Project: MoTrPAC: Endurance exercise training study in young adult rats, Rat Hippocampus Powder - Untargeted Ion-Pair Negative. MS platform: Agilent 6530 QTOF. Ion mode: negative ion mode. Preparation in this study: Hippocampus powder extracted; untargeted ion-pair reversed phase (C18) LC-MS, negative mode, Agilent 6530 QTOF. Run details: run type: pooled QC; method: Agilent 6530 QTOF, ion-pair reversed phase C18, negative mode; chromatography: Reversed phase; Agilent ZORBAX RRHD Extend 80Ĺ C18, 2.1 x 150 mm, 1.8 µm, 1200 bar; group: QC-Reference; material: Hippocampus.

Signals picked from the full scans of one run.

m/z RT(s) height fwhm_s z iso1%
741.283 143 1.4e3 5 - -
588.212 143 1.3e3 7 - -
594.132 143 1.3e3 5 - -
824.397 143 1.3e3 5 - -
758.238 143 1.3e3 6 - -
852.195 143 1.3e3 8 1 73
748.415 143 1.2e3 5 - -
778.209 143 1.2e3 8 - -
646.025 143 1.1e3 26 - -
359.003 143 1.1e3 12 - -
841.259 143 1.1e3 5 - -
532.196 143 1.1e3 4 - -
488.131 143 1.1e3 4 - -
818.379 143 1.1e3 5 - -
718.222 143 1.0e3 9 - -
929.284 143 9.9e2 5 - -
487.088 143 9.7e2 7 - -
922.241 143 9.4e2 7 - -
582.177 143 8.9e2 5 - -
768.072 143 8.4e2 13 - -
472.053 143 8.2e2 8 - -
529.176 144 2.8e3 12 - -
359.151 144 2.5e3 11 - -
380.176 144 2.2e3 10 - -
689.296 144 2.1e3 5 - -
547.149 144 2.1e3 16 - -
478.143 144 1.9e3 10 - -
617.115 144 1.8e3 16 - -
683.276 144 1.8e3 5 - -
423.081 144 1.6e3 8 - -
781.119 144 1.5e3 10 - -
753.327 144 1.5e3 7 - -
752.216 144 1.4e3 8 - -
555.236 144 1.4e3 7 - -
696.206 144 1.3e3 8 - -
720.262 144 1.3e3 4 - -
430.076 144 1.3e3 8 - -
858.215 144 1.3e3 9 - -
601.266 144 1.3e3 6 - -
747.211 144 1.2e3 6 - -
647.169 144 1.2e3 7 - -
536.056 144 1.1e3 8 - -
840.234 144 9.2e2 6 - -
845.166 144 8.4e2 6 - -
212.091 145 2.5e3 11 - -
770.188 145 1.7e3 11 - -
517.138 145 1.6e3 11 - -
625.203 145 1.6e3 9 - -
465.145 145 1.5e3 13 - -
629.151 145 1.5e3 20 - -
535.106 145 1.5e3 16 - -
576.106 145 1.5e3 13 - -
625.131 145 1.1e3 21 - -
621.127 145 9.1e2 12 - -
857.100 145 8.0e2 10 - -
705.135 145 2.3e3 19 - -
470.056 145 2.0e3 29 - -
611.180 145 1.6e3 22 - -
370.080 145 1.5e3 27 - -
560.144 145 1.5e3 11 - -
472.125 145 1.3e3 12 - -
665.157 145 1.3e3 11 - -
707.131 145 1.2e3 14 - -
758.138 145 1.0e3 6 - -
711.148 145 8.6e2 9 - -
581.070 145 8.1e2 6 - -
546.040 146 2.0e3 22 - -
610.072 146 1.7e3 24 - -
687.163 146 1.4e3 22 - -
698.092 146 1.2e3 10 - -
499.069 146 1.1e3 21 - -
721.998 146 9.7e2 6 - -
775.097 146 8.9e2 10 - -
452.084 147 2.7e3 26 - -
554.129 147 1.7e3 14 - -
554.057 147 1.3e3 31 - -
692.067 147 1.2e3 9 - -
746.007 147 9.4e2 7 - -
794.036 147 7.2e2 8 - -
616.083 148 1.6e3 7 - -
664.010 148 1.3e3 6 - -
401.054 148 1.1e3 4 - -
626.041 148 1.1e3 6 - -
728.030 148 1.1e3 16 - -
708.048 148 7.5e2 4 - -
628.044 149 2.2e3 25 - -
868.039 149 1.0e3 8 - -
792.050 150 1.2e3 9 - -
570.057 150 1.1e3 11 - -
582.011 150 9.2e2 7 - -
482.985 150 8.3e2 13 - -
1080.946 150 7.8e2 12 - -
816.930 151 9.6e2 15 - -
505.033 151 9.0e2 13 - -
494.073 151 8.2e2 11 - -
798.960 152 9.3e2 9 - -
652.061 152 9.1e2 13 - -
511.949 152 7.8e2 18 - -
723.992 152 7.7e2 14 - -
216.854 153 2.3e3 32 - -
